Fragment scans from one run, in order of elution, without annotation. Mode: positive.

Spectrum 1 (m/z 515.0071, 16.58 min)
Large (> 20 %): 104.992,186.995 | Small (≤ 20 %): 268.998

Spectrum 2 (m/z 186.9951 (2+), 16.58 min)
Large (> 20 %): 104.992

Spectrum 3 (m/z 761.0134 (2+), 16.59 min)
Large (> 20 %): 186.995,104.992,268.998

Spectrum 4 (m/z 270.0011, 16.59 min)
Large (> 20 %): 104.992,105.996

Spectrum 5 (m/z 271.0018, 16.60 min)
Large (> 20 %): 104.992,106.997 | Small (≤ 20 %): 105.996

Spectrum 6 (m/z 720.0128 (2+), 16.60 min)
Large (> 20 %): 186.995,268.998,104.992 | Small (≤ 20 %): 270.001,433.004,351.001,187.999

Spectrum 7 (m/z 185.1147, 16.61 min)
Large (> 20 %): 185.115 | Small (≤ 20 %): 152.898,154.941,108.127,76.900,65.974,118.890

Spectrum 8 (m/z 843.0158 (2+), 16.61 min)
Large (> 20 %): 268.998,186.995 | Small (≤ 20 %): 433.004

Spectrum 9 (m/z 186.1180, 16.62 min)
Large (> 20 %): 186.118 | Small (≤ 20 %): 85.047,87.072,175.960,69.009

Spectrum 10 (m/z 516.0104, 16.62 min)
Large (> 20 %): 104.992,186.995,187.999 | Small (≤ 20 %): 105.996,268.998,270.001

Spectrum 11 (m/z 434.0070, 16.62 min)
Large (> 20 %): 104.992,105.996 | Small (≤ 20 %): 186.995,187.999

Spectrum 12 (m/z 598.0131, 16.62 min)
Large (> 20 %): 104.992,186.995,187.999 | Small (≤ 20 %): 105.996,268.998,270.001

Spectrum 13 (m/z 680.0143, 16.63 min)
Large (> 20 %): 186.995,104.992,187.999,268.998 | Small (≤ 20 %): 270.001,105.996

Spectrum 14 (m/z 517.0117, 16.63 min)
Large (> 20 %): 104.992,186.995,189.000 | Small (≤ 20 %): 106.996,187.999,105.996,268.998,271.003

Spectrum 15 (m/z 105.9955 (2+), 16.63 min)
Large (> 20 %): 64.927,83.173,117.457,88.201,123.526,93.757,104.055,124.729,95.376,118.207,92.924,102.030,91.623,56.166,57.026,54.746 | Small (≤ 20 %): 50.065

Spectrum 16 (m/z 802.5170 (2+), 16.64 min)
Large (> 20 %): 268.998,186.995 | Small (≤ 20 %): 270.001,433.004,187.999,351.001

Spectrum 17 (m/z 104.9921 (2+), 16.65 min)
Large (> 20 %): 68.313,108.326,124.512,55.640,87.335,78.862,67.161,92.074,58.277,50.544,68.819,63.896,71.676,56.360

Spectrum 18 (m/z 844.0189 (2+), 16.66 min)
Large (> 20 %): 268.998,186.995,270.001 | Small (≤ 20 %): 187.999

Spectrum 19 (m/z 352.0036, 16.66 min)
Large (> 20 %): 104.992,105.996 | Small (≤ 20 %): 187.999,186.995

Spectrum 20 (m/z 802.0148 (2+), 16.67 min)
Large (> 20 %): 268.998,186.995 | Small (≤ 20 %): 433.004,351.001,270.001

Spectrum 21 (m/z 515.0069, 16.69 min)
Large (> 20 %): 104.992,186.995 | Small (≤ 20 %): 268.998

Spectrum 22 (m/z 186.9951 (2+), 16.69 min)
Large (> 20 %): 104.992

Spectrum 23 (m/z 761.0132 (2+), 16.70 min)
Large (> 20 %): 186.995,104.992,268.998

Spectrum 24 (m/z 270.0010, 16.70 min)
Large (> 20 %): 104.992,105.996

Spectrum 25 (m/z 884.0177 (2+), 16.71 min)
Large (> 20 %): 268.998,186.995 | Small (≤ 20 %): 433.004,351.001,270.001

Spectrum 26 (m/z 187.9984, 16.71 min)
Large (> 20 %): 104.992,105.996

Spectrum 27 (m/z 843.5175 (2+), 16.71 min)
Large (> 20 %): 268.998,186.995 | Small (≤ 20 %): 270.001,187.999,433.004

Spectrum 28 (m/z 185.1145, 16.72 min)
Large (> 20 %): 185.115 | Small (≤ 20 %): 110.869,129.906

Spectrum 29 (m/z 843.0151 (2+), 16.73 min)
Large (> 20 %): 268.998,186.995 | Small (≤ 20 %): 433.004

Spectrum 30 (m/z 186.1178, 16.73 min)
Large (> 20 %): 186.118 | Small (≤ 20 %): 135.555,65.120,51.259,179.280,76.190,116.934,76.974

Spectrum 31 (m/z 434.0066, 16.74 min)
Large (> 20 %): 104.992,105.996 | Small (≤ 20 %): 186.995,187.999

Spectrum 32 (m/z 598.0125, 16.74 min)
Large (> 20 %): 104.992,186.995,187.999 | Small (≤ 20 %): 105.996,268.998,270.001

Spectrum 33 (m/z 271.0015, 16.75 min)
Large (> 20 %): 104.992,106.996 | Small (≤ 20 %): 105.996

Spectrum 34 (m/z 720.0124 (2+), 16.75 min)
Large (> 20 %): 186.995,268.998,104.992 | Small (≤ 20 %): 270.001,433.004,187.999,351.001

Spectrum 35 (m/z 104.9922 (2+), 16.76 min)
Large (> 20 %): 123.559,81.930,68.879,73.585,76.897,60.475,58.358,69.358,53.981

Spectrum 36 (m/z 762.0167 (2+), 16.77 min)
Large (> 20 %): 186.995,104.992,268.998,187.999 | Small (≤ 20 %): 270.001,105.996

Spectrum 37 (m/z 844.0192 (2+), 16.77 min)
Large (> 20 %): 268.998,186.995,270.001 | Small (≤ 20 %): 187.999

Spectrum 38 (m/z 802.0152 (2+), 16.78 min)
Large (> 20 %): 268.998,186.995 | Small (≤ 20 %): 433.004,351.001,270.001

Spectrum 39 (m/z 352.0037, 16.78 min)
Large (> 20 %): 104.992,105.996 | Small (≤ 20 %): 186.995,187.999

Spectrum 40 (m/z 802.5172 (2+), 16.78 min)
Large (> 20 %): 268.998,186.995 | Small (≤ 20 %): 270.001,433.004,187.999,351.001

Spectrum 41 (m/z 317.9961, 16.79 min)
Large (> 20 %): 153.991 | Small (≤ 20 %): 104.992,109.941

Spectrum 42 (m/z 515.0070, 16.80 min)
Large (> 20 %): 104.992,186.995 | Small (≤ 20 %): 268.998

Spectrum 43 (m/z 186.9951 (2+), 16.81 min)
Large (> 20 %): 104.992

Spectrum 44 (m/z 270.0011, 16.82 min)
Large (> 20 %): 104.992,105.996

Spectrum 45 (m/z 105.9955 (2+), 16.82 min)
Large (> 20 %): 91.622,64.927 | Small (≤ 20 %): 77.810,96.945,99.697,51.040,112.866,121.928,77.924,60.302,95.533,51.161,69.687,53.284,51.292

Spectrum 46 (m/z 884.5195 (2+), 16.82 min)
Large (> 20 %): 268.998,186.995 | Small (≤ 20 %): 270.001,433.004,351.001,187.999

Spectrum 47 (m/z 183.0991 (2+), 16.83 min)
Large (> 20 %): 183.099,62.982 | Small (≤ 20 %): 72.081,193.716,125.107,187.968,129.983,65.127,81.504,67.426,77.172,64.673,102.974,107.922,85.554,53.485

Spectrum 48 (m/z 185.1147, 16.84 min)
Large (> 20 %): 185.115 | Small (≤ 20 %): 131.708,141.697,64.256,87.355,114.348,100.890,74.485,95.785,84.770,91.730,65.379,62.337,67.902

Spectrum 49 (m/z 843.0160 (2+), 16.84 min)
Large (> 20 %): 268.998,186.995

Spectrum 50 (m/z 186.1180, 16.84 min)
Large (> 20 %): 186.118 | Small (≤ 20 %): 178.118,163.170,150.942

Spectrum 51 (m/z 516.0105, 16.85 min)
Large (> 20 %): 104.992,186.995,187.999 | Small (≤ 20 %): 105.996,268.998,270.001

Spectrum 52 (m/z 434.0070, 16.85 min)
Large (> 20 %): 104.992,105.996 | Small (≤ 20 %): 186.995,187.999

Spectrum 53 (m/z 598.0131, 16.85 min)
Large (> 20 %): 104.992,186.995,187.999 | Small (≤ 20 %): 105.996,268.998,270.002

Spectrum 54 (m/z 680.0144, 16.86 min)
Large (> 20 %): 186.995,104.992,187.999,268.998 | Small (≤ 20 %): 270.001,105.996

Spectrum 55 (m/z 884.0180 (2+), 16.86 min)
Large (> 20 %): 268.998,186.995 | Small (≤ 20 %): 433.004,351.001,270.001

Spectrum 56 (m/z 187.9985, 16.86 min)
Large (> 20 %): 105.996,104.992

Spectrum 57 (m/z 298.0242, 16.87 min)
Large (> 20 %): 134.019

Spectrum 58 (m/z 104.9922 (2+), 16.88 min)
Large (> 20 %): 91.458,89.983,62.636,121.883,94.851

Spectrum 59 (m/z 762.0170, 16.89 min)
Large (> 20 %): 186.995,104.992,268.998,187.999 | Small (≤ 20 %): 270.001,105.996

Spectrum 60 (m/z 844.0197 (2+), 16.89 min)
Large (> 20 %): 186.995,268.998,104.992,187.999,270.001 | Small (≤ 20 %): 105.996

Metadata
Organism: Mus musculus
Acquired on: Thermo Exactive Plus Orbitrap
Time: 9 h
Material: bone marrow-derived macrophages
Genotype: wild type
Treatment: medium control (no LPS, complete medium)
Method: HILIC, positive mode
Sample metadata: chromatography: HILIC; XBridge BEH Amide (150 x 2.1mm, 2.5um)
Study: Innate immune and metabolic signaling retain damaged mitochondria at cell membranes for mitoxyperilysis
